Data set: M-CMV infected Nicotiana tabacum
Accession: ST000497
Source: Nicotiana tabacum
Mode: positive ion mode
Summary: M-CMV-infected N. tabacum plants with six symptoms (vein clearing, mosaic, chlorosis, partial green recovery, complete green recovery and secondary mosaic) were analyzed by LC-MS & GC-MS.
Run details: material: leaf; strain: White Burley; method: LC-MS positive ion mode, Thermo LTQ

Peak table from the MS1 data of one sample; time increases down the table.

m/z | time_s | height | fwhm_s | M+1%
117.0 | 143 | 2.0e4 | 8 | -
518.8 | 143 | 1.8e4 | 13 | -
389.2 | 143 | 1.7e4 | 3 | -
144.1 | 144 | 1.9e4 | 21 | -
223.1 | 144 | 1.8e4 | 5 | -
157.1 | 144 | 2.1e4 | 22 | -
129.1 | 144 | 1.8e4 | 22 | -
195.1 | 145 | 4.2e4 | 23 | -
340.3 | 145 | 3.8e4 | 2 | 26
318.2 | 145 | 2.7e4 | 2 | -
221.1 | 145 | 2.0e4 | 3 | -
353.2 | 145 | 1.7e4 | 2 | -
726.6 | 146 | 1.7e4 | 2 | 28
260.1 | 146 | 1.6e4 | 3 | -
591.0 | 146 | 2.3e4 | 5 | -
265.2 | 146 | 2.2e4 | 3 | -
286.3 | 146 | 1.9e4 | 6 | -
442.0 | 146 | 4.8e4 | 2 | -
504.0 | 146 | 1.8e4 | 3 | 32
295.1 | 147 | 8.5e4 | 5 | -
374.1 | 147 | 3.9e4 | 3 | 33
189.1 | 147 | 3.3e4 | 2 | -
334.7 | 147 | 1.9e4 | 8 | -
292.4 | 148 | 4.0e4 | 4 | -
389.7 | 148 | 4.4e4 | 2 | -
176.1 | 148 | 4.1e4 | 4 | -
590.5 | 148 | 2.6e4 | 8 | -
589.7 | 148 | 2.1e4 | 5 | -
355.1 | 148 | 1.7e4 | 2 | -
372.0 | 149 | 4.6e4 | 2 | -
478.2 | 149 | 2.4e4 | 4 | -
236.1 | 150 | 4.6e4 | 5 | -
479.2 | 150 | 2.3e4 | 5 | -
578.4 | 150 | 2.3e4 | 3 | -
308.2 | 150 | 2.1e4 | 2 | -
309.2 | 150 | 1.6e4 | 5 | -
359.3 | 150 | 2.1e4 | 2 | -
272.2 | 150 | 1.7e4 | 4 | -
242.2 | 150 | 1.5e4 | 3 | -
262.2 | 151 | 7.8e4 | 2 | 22
466.3 | 151 | 2.5e4 | 2 | -
471.6 | 151 | 2.0e4 | 3 | -
392.1 | 151 | 5.7e4 | 3 | 27
145.9 | 151 | 5.3e4 | 3 | -
145.2 | 151 | 3.7e4 | 4 | -
276.0 | 152 | 5.2e4 | 2 | 26
478.4 | 152 | 3.2e4 | 12 | -
390.5 | 152 | 2.4e4 | 3 | -
226.2 | 152 | 1.7e4 | 4 | -
249.1 | 152 | 1.7e4 | 3 | -
613.7 | 152 | 3.6e4 | 4 | -
496.4 | 152 | 2.4e4 | 2 | -
356.2 | 152 | 2.0e4 | 2 | -
285.2 | 152 | 1.6e4 | 2 | -
413.3 | 153 | 3.3e4 | 2 | 30
232.1 | 153 | 3.3e4 | 4 | -
314.2 | 153 | 1.8e4 | 3 | -
502.3 | 153 | 1.6e4 | 2 | -
539.3 | 153 | 1.6e4 | 4 | -
389.5 | 153 | 3.5e4 | 5 | -
484.4 | 153 | 2.3e4 | 4 | -
318.0 | 153 | 7.5e4 | 2 | 22
405.4 | 153 | 4.3e4 | 2 | 43
90.1 | 153 | 4.0e4 | 32 | -
471.4 | 153 | 3.6e4 | 4 | -
426.3 | 153 | 2.5e4 | 3 | 30
458.4 | 153 | 1.6e4 | 3 | -
268.2 | 153 | 1.6e4 | 18 | -
234.1 | 154 | 5.1e4 | 13 | -
218.1 | 154 | 3.1e4 | 8 | -
85.1 | 154 | 2.6e4 | 22 | -
494.6 | 154 | 2.1e4 | 4 | -
230.1 | 154 | 1.9e4 | 4 | -
508.8 | 154 | 3.0e4 | 2 | -
564.6 | 154 | 2.6e4 | 2 | 40
254.2 | 154 | 2.5e4 | 2 | -
487.6 | 154 | 2.0e4 | 7 | 40
143.1 | 154 | 2.0e4 | 39 | -
224.1 | 154 | 1.8e4 | 19 | -
510.8 | 154 | 1.8e4 | 4 | -
401.3 | 154 | 1.5e4 | 4 | -
578.3 | 155 | 4.3e4 | 2 | -
433.3 | 155 | 3.3e4 | 1 | -
178.1 | 155 | 2.4e4 | 3 | -
548.3 | 155 | 1.9e4 | 2 | -
637.7 | 156 | 1.8e4 | 2 | -
510.2 | 156 | 2.1e4 | 4 | -
525.6 | 156 | 1.9e4 | 11 | -
252.2 | 157 | 3.2e4 | 4 | -
215.1 | 157 | 2.4e4 | 3 | -
251.1 | 157 | 2.0e4 | 2 | -
579.3 | 157 | 1.5e4 | 7 | -
214.1 | 157 | 8.6e4 | 3 | -
199.0 | 157 | 6.5e4 | 9 | -
219.1 | 157 | 4.5e4 | 2 | -
179.1 | 157 | 3.5e4 | 2 | -
227.2 | 157 | 3.3e4 | 2 | -
258.3 | 157 | 2.5e4 | 2 | -
393.1 | 157 | 1.6e4 | 1 | -
409.3 | 157 | 6.6e4 | 2 | 20
509.4 | 157 | 3.9e4 | 5 | -
213.2 | 157 | 3.6e4 | 2 | -
794.8 | 157 | 2.3e4 | 2 | 31
483.7 | 157 | 1.5e4 | 9 | -
497.0 | 158 | 3.6e4 | 3 | -
299.5 | 158 | 2.6e4 | 2 | -
508.5 | 158 | 2.6e4 | 5 | -
225.2 | 158 | 2.5e4 | 2 | -
497.7 | 158 | 2.3e4 | 3 | -
536.2 | 158 | 2.2e4 | 4 | -
229.1 | 158 | 2.1e4 | 3 | -
725.2 | 158 | 2.0e4 | 5 | -
289.1 | 158 | 2.0e4 | 2 | -
472.8 | 158 | 1.7e4 | 1 | -
140.1 | 158 | 1.7e4 | 2 | -
455.5 | 158 | 1.6e4 | 5 | -
221.2 | 158 | 3.8e4 | 2 | -
220.1 | 158 | 3.8e4 | 4 | -
290.2 | 158 | 3.0e4 | 2 | -
440.2 | 158 | 2.1e4 | 4 | -
428.2 | 158 | 2.0e4 | 2 | -
558.3 | 158 | 2.0e4 | 2 | -
524.6 | 158 | 1.7e4 | 4 | -
365.2 | 158 | 1.7e4 | 4 | -
222.2 | 158 | 1.6e4 | 5 | -
261.3 | 158 | 1.5e4 | 2 | -
254.2 | 159 | 5.2e4 | 2 | -
338.0 | 159 | 5.2e4 | 2 | -
190.2 | 159 | 4.7e4 | 2 | -
300.1 | 159 | 4.3e4 | 3 | -
306.3 | 159 | 3.1e4 | 3 | -
339.1 | 159 | 2.5e4 | 4 | -
265.1 | 159 | 2.2e4 | 2 | -
426.4 | 159 | 2.1e4 | 3 | -
559.0 | 159 | 1.8e4 | 2 | 57
379.4 | 159 | 1.8e4 | 4 | -
259.1 | 159 | 1.7e4 | 4 | -
456.4 | 159 | 1.7e4 | 3 | -
433.4 | 159 | 1.6e4 | 4 | -
329.2 | 159 | 5.7e4 | 2 | 25
574.2 | 159 | 5.6e4 | 4 | -
439.2 | 159 | 4.0e4 | 2 | -
434.1 | 159 | 3.1e4 | 2 | -
435.3 | 159 | 2.2e4 | 3 | -
376.1 | 159 | 8.3e4 | 1 | -
374.7 | 159 | 4.7e4 | 2 | -
450.3 | 159 | 4.2e4 | 4 | -
352.3 | 159 | 3.1e4 | 2 | -
590.4 | 159 | 2.2e4 | 4 | -
572.7 | 159 | 2.2e4 | 4 | -
413.2 | 159 | 2.0e4 | 2 | -
406.4 | 159 | 2.0e4 | 2 | -
453.7 | 159 | 1.8e4 | 4 | -
421.4 | 160 | 8.0e4 | 3 | 30
82.8 | 160 | 7.4e4 | 3 | -
607.0 | 160 | 7.1e4 | 1 | 46
606.1 | 160 | 7.0e4 | 2 | -
596.8 | 160 | 6.4e4 | 3 | -
591.2 | 160 | 6.1e4 | 2 | 28
150.1 | 160 | 5.6e4 | 9 | -
575.1 | 160 | 4.1e4 | 2 | 54
387.1 | 160 | 3.8e4 | 2 | -
211.3 | 160 | 3.5e4 | 2 | -
346.7 | 160 | 3.3e4 | 2 | -
384.1 | 160 | 3.1e4 | 3 | -
316.1 | 160 | 3.0e4 | 3 | -
449.3 | 160 | 3.0e4 | 4 | -
215.5 | 160 | 2.9e4 | 2 | -
605.0 | 160 | 2.8e4 | 2 | -
593.3 | 160 | 2.7e4 | 2 | 61
381.2 | 160 | 2.6e4 | 3 | -
457.1 | 160 | 2.2e4 | 2 | -
271.3 | 160 | 2.0e4 | 4 | -
577.2 | 160 | 2.0e4 | 4 | -
382.2 | 160 | 1.9e4 | 3 | -
463.8 | 160 | 1.9e4 | 4 | -
595.3 | 160 | 1.8e4 | 2 | -
414.2 | 160 | 1.8e4 | 4 | -
454.2 | 160 | 1.7e4 | 5 | -
367.1 | 160 | 6.9e4 | 2 | -
573.7 | 160 | 5.3e4 | 8 | -
257.9 | 160 | 5.1e4 | 2 | -
383.1 | 160 | 4.9e4 | 2 | -
628.4 | 160 | 4.6e4 | 2 | 40
609.2 | 160 | 4.3e4 | 2 | 54
216.2 | 160 | 3.7e4 | 3 | -
92.1 | 160 | 3.2e4 | 39 | -
611.2 | 160 | 2.6e4 | 2 | 46
245.1 | 160 | 2.5e4 | 4 | -
620.8 | 160 | 2.5e4 | 2 | -
453.3 | 160 | 2.3e4 | 2 | -
569.2 | 160 | 2.0e4 | 3 | -
319.1 | 160 | 2.0e4 | 2 | -
366.1 | 160 | 2.0e4 | 5 | -
318.4 | 160 | 1.8e4 | 2 | -
459.4 | 160 | 1.6e4 | 2 | -
458.4 | 160 | 1.6e4 | 2 | -
596.3 | 161 | 3.0e4 | 2 | -
302.2 | 161 | 2.6e4 | 4 | -
291.3 | 161 | 6.0e4 | 2 | -
